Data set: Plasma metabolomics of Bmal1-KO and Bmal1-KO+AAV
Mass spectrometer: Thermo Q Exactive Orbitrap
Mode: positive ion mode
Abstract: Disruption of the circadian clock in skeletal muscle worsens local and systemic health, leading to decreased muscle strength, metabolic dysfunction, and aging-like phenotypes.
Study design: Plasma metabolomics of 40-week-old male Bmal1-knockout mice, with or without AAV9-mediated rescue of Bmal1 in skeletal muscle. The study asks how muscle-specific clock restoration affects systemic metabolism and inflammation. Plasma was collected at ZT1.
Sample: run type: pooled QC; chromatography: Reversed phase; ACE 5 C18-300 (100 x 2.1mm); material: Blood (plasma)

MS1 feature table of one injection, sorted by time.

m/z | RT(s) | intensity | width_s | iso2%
287.092 | 42 | 4.2e4 | 1 | -
243.943 | 42 | 4.1e4 | 2 | -
193.009 | 42 | 4.0e4 | 1 | -
234.122 | 42 | 1.1e5 | 2 | -
167.092 | 42 | 8.7e4 | 1 | -
250.095 | 42 | 8.6e4 | 1 | -
286.135 | 42 | 8.1e4 | 1 | -
170.956 | 42 | 7.2e4 | 4 | -
123.094 | 42 | 5.5e4 | 5 | -
184.972 | 42 | 4.8e4 | 3 | -
245.981 | 42 | 4.6e4 | 2 | -
173.009 | 42 | 4.0e4 | 3 | -
182.108 | 43 | 2.7e5 | 2 | -
198.082 | 43 | 1.7e5 | 2 | -
259.055 | 43 | 1.1e5 | 1 | -
169.948 | 43 | 1.1e5 | 4 | -
302.109 | 43 | 9.8e4 | 2 | -
293.112 | 43 | 8.2e4 | 1 | -
311.068 | 43 | 7.4e4 | 1 | -
275.029 | 43 | 7.0e4 | 1 | -
253.047 | 43 | 2.4e5 | 2 | -
235.090 | 43 | 2.1e5 | 2 | -
239.148 | 43 | 1.7e5 | 2 | -
208.056 | 43 | 1.3e5 | 1 | -
291.162 | 43 | 1.2e5 | 1 | -
192.082 | 43 | 1.2e5 | 1 | -
251.064 | 43 | 1.1e5 | 1 | -
269.020 | 43 | 1.1e5 | 1 | -
257.072 | 43 | 8.2e4 | 1 | -
104.030 | 43 | 7.8e4 | 1 | -
327.042 | 43 | 6.8e4 | 1 | -
238.067 | 43 | 6.5e4 | 1 | -
309.085 | 43 | 6.3e4 | 1 | -
228.081 | 43 | 6.2e4 | 1 | -
246.037 | 43 | 5.8e4 | 1 | -
238.147 | 43 | 5.3e4 | 1 | -
134.040 | 43 | 1.6e5 | 1 | -
118.066 | 43 | 1.6e5 | 1 | -
263.012 | 43 | 1.4e5 | 2 | -
245.056 | 43 | 1.4e5 | 3 | -
307.135 | 43 | 1.1e5 | 1 | -
255.122 | 43 | 1.1e5 | 2 | -
157.073 | 43 | 1.1e5 | 3 | -
186.134 | 43 | 9.5e4 | 2 | -
202.108 | 43 | 6.3e4 | 1 | -
120.003 | 43 | 5.4e4 | 1 | -
222.093 | 43 | 4.8e4 | 1 | -
187.958 | 43 | 4.2e4 | 3 | -
150.014 | 43 | 1.6e5 | 3 | -
219.082 | 43 | 1.4e5 | 1 | -
143.039 | 43 | 1.2e5 | 3 | -
137.987 | 43 | 1.0e5 | 2 | -
167.977 | 43 | 8.1e4 | 3 | -
180.125 | 43 | 6.3e4 | 1 | -
82.048 | 43 | 5.9e4 | 2 | -
135.043 | 43 | 3.4e4 | 1 | -
112.058 | 44 | 3.2e5 | 2 | -
138.986 | 44 | 8.2e4 | 3 | -
320.188 | 44 | 7.5e4 | 1 | -
199.987 | 44 | 7.5e4 | 3 | -
120.011 | 44 | 7.2e4 | 2 | -
146.981 | 44 | 6.7e4 | 2 | -
304.213 | 44 | 6.3e4 | 1 | -
179.089 | 44 | 5.1e4 | 2 | -
122.027 | 44 | 4.7e4 | 1 | -
122.019 | 44 | 2.6e5 | 3 | -
171.992 | 44 | 2.4e5 | 3 | -
102.013 | 44 | 2.3e5 | 2 | -
156.966 | 44 | 2.0e5 | 3 | -
161.969 | 44 | 1.9e5 | 2 | -
139.963 | 44 | 1.5e5 | 2 | -
162.967 | 44 | 1.4e5 | 3 | -
70.065 | 44 | 1.2e5 | 2 | -
185.982 | 44 | 1.1e5 | 2 | -
145.954 | 44 | 8.8e4 | 2 | -
213.074 | 44 | 7.8e4 | 1 | -
298.205 | 44 | 6.3e4 | 1 | -
140.981 | 44 | 6.0e4 | 2 | -
195.025 | 44 | 5.4e4 | 2 | -
146.029 | 44 | 4.6e4 | 2 | -
193.989 | 44 | 4.1e4 | 1 | -
97.969 | 44 | 4.0e4 | 2 | -
153.998 | 44 | 3.6e4 | 2 | -
176.115 | 44 | 3.8e5 | 2 | -
110.009 | 44 | 2.9e5 | 2 | 25
208.943 | 44 | 2.0e5 | 2 | -
144.956 | 44 | 1.7e5 | 2 | -
127.989 | 44 | 1.7e5 | 2 | -
200.972 | 44 | 1.6e5 | 3 | -
114.971 | 44 | 1.4e5 | 2 | -
78.997 | 44 | 1.3e5 | 3 | -
156.974 | 44 | 1.2e5 | 2 | -
117.934 | 44 | 1.1e5 | 2 | -
154.966 | 44 | 9.3e4 | 3 | -
128.971 | 44 | 8.3e4 | 2 | -
204.967 | 44 | 6.5e4 | 2 | -
140.961 | 44 | 5.6e4 | 2 | -
98.471 | 44 | 4.9e4 | 2 | -
126.955 | 44 | 4.8e4 | 2 | -
140.951 | 44 | 4.7e4 | 2 | -
